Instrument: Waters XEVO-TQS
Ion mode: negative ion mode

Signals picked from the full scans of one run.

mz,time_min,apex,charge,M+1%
316.639,0.90,5.2e6,-,-
403.316,0.90,5.1e6,-,-
401.715,0.90,5.0e6,-,-
403.700,0.90,4.5e6,-,-
62.155,0.94,1.2e7,-,-
208.000,0.94,1.2e7,-,-
61.707,0.94,1.1e7,-,-
114.336,0.94,1.1e7,-,-
296.602,0.94,1.1e7,-,-
178.678,0.94,1.1e7,-,-
61.643,0.94,1.1e7,-,-
150.957,0.94,1.0e7,-,-
61.771,0.94,1.0e7,-,-
151.149,0.94,1.0e7,-,-
256.206,0.94,1.0e7,-,-
312.094,0.94,1.0e7,-,-
310.429,0.94,1.0e7,-,-
325.537,0.94,9.9e6,-,-
325.921,0.94,9.9e6,-,-
339.429,0.94,9.8e6,-,-
312.030,0.94,9.8e6,-,-
314.975,0.94,9.6e6,-,-
151.021,0.94,9.6e6,-,-
296.538,0.94,9.3e6,-,-
305.884,0.94,9.2e6,-,-
179.318,0.94,9.2e6,-,-
61.835,0.94,9.0e6,-,-
256.142,0.94,8.9e6,-,-
324.513,0.94,8.8e6,-,-
313.054,0.94,8.6e6,-,-
283.990,0.94,8.4e6,-,-
284.182,0.94,8.3e6,-,-
325.985,0.94,8.2e6,-,-
255.758,0.94,7.9e6,-,-
150.765,0.94,7.7e6,-,-
284.118,0.94,7.7e6,-,-
255.822,0.94,7.6e6,-,-
208.128,0.94,7.4e6,-,-
315.039,0.94,7.4e6,-,-
150.829,0.94,7.3e6,-,-
207.424,0.94,7.2e6,-,-
292.697,0.94,7.0e6,-,-
178.550,0.94,7.0e6,-,-
292.312,0.94,6.8e6,-,-
292.505,0.94,6.7e6,-,-
292.761,0.94,6.6e6,-,-
296.474,0.94,6.6e6,-,-
150.701,0.94,6.4e6,-,-
316.895,0.94,6.1e6,-,-
298.906,0.94,6.0e6,-,-
310.173,0.94,6.0e6,-,-
124.259,0.94,5.4e6,-,-
224.133,0.94,5.0e6,-,-
178.486,0.94,5.0e6,-,-
294.169,0.94,5.0e6,-,-
401.203,0.94,4.5e6,-,-
223.172,0.94,4.4e6,-,-
206.271,0.99,1.0e7,-,-
310.301,0.99,8.2e6,-,-
316.959,0.99,7.0e6,-,-
305.180,0.99,6.7e6,-,-
204.351,0.99,6.6e6,-,-
316.831,0.99,6.4e6,-,-
203.198,0.99,6.1e6,-,-
206.335,0.99,4.9e6,-,-
310.109,0.99,4.2e6,-,-
205.183,0.99,4.1e6,-,-
214.210,1.03,8.1e6,-,-
221.764,1.03,8.1e6,-,-
215.234,1.03,7.1e6,-,-
450.366,1.07,1.2e7,-,-
450.302,1.07,1.1e7,-,-
204.287,1.07,1.0e7,-,-
450.045,1.07,9.8e6,-,-
449.725,1.07,7.1e6,-,-
477.955,1.07,7.0e6,-,-
450.686,1.07,6.0e6,-,-
477.699,1.07,4.9e6,-,-
451.070,1.07,3.9e6,-,-
450.173,1.12,9.5e6,-,-
450.430,1.12,8.4e6,-,-
225.925,1.12,7.2e6,-,-
222.084,1.12,5.5e6,-,-
225.285,1.12,4.2e6,-,-
450.494,1.16,8.2e6,-,-
225.861,1.16,8.0e6,-,-
451.198,1.16,4.6e6,-,-
478.979,1.16,3.6e6,-,-
450.109,1.21,1.0e7,-,-
225.605,1.21,7.1e6,-,-
451.326,1.21,3.6e6,-,-
127.781,1.21,3.2e6,-,-
150.637,1.25,6.5e6,-,-
450.942,1.25,5.8e6,-,-
151.277,1.25,5.3e6,-,-
256.398,1.25,5.0e6,-,-
325.601,1.25,4.1e6,-,-
127.717,1.25,3.4e6,-,-
115.360,1.29,3.6e6,-,-
226.117,1.29,3.5e6,-,-
217.411,1.29,3.1e6,-,-
116.320,1.34,4.4e6,-,-
200.958,1.34,3.4e6,-,-
146.475,1.34,2.8e6,-,-
311.646,1.34,2.8e6,-,-
449.981,1.38,9.2e6,-,-
478.211,1.38,8.3e6,-,-
201.150,1.38,3.4e6,-,-
311.710,1.38,3.4e6,-,-
365.227,1.38,2.6e6,-,-
478.403,1.42,7.9e6,-,-
201.086,1.42,4.8e6,-,-
128.101,1.42,3.8e6,-,-
299.098,1.42,2.6e6,-,-
449.917,1.47,1.1e7,-,-
478.659,1.47,4.6e6,-,-
326.049,1.47,4.0e6,-,-
479.171,1.47,3.7e6,-,-
478.787,1.47,3.2e6,-,-
298.778,1.47,3.1e6,-,-
449.789,1.51,8.4e6,-,-
133.543,1.51,7.6e6,-,-
451.134,1.51,4.8e6,-,-
179.447,1.51,4.6e6,-,-
451.006,1.51,4.0e6,-,-
146.539,1.51,4.0e6,-,-
298.970,1.51,2.9e6,-,-
134.247,1.56,9.9e6,-,-
134.311,1.56,9.4e6,-,-
133.671,1.56,9.3e6,-,-
133.607,1.56,8.2e6,-,-
134.375,1.56,6.1e6,-,-
339.557,1.56,3.5e6,-,-
478.851,1.56,2.8e6,-,-
365.291,1.56,2.8e6,-,-
364.843,1.56,2.5e6,-,-
479.363,1.56,2.3e6,-,-
133.479,1.60,6.0e6,-,-
123.299,1.60,3.5e6,-,-
479.235,1.60,3.1e6,-,-
117.345,1.60,3.0e6,-,-
450.237,1.64,1.1e7,-,-
449.853,1.64,8.0e6,-,-
478.595,1.64,6.1e6,-,-
146.603,1.64,4.8e6,-,-
140.393,1.64,4.7e6,-,-
146.667,1.64,4.5e6,-,-
449.597,1.64,2.6e6,-,-
365.355,1.64,2.5e6,-,-
477.827,1.69,6.2e6,-,-
450.750,1.69,4.8e6,-,-
284.566,1.69,3.9e6,-,-
450.878,1.69,3.7e6,-,-
325.729,1.69,3.2e6,-,-
365.163,1.69,3.2e6,-,-
336.996,1.69,2.8e6,-,-
147.179,1.73,4.7e6,-,-
150.509,1.73,3.2e6,-,-
364.779,1.73,2.9e6,-,-
61.515,1.73,2.5e6,-,-
305.372,1.73,2.5e6,-,-
450.558,1.78,7.3e6,-,-
365.099,1.78,3.0e6,-,-
207.296,1.78,2.9e6,-,-
303.579,1.78,2.4e6,-,-
179.382,1.82,7.1e6,-,-
478.723,1.82,4.8e6,-,-
326.305,1.82,4.7e6,-,-
478.275,1.86,8.9e6,-,-
450.622,1.86,6.7e6,-,-
297.434,1.91,3.2e6,-,-
269.010,1.91,2.9e6,-,-
314.334,1.91,2.6e6,-,-
221.956,1.95,1.1e7,-,-
221.892,1.95,1.0e7,-,-
221.700,1.95,9.8e6,-,-
221.636,1.95,9.7e6,-,-
222.020,1.95,9.4e6,-,-
221.444,1.95,8.5e6,-,-
225.989,1.95,7.2e6,-,-
126.244,1.95,5.2e6,-,-
325.985,1.95,4.7e6,-,-
151.341,1.95,3.0e6,-,-
199.805,2.00,1.1e7,-,-
221.828,2.00,9.6e6,-,-
223.365,2.00,9.5e6,-,-
225.733,2.00,7.2e6,-,-
225.477,2.00,5.5e6,-,-
224.133,2.00,5.5e6,-,-
222.084,2.00,5.4e6,-,-
127.652,2.00,3.0e6,-,-
224.197,2.00,2.9e6,-,-
201.214,2.00,2.7e6,-,-
125.284,2.00,2.1e6,-,-
196.028,2.04,1.2e7,-,-
199.677,2.04,1.1e7,-,-
223.493,2.04,1.1e7,-,-
199.741,2.04,1.0e7,-,-
135.143,2.04,9.7e6,-,-
195.324,2.04,9.7e6,-,-
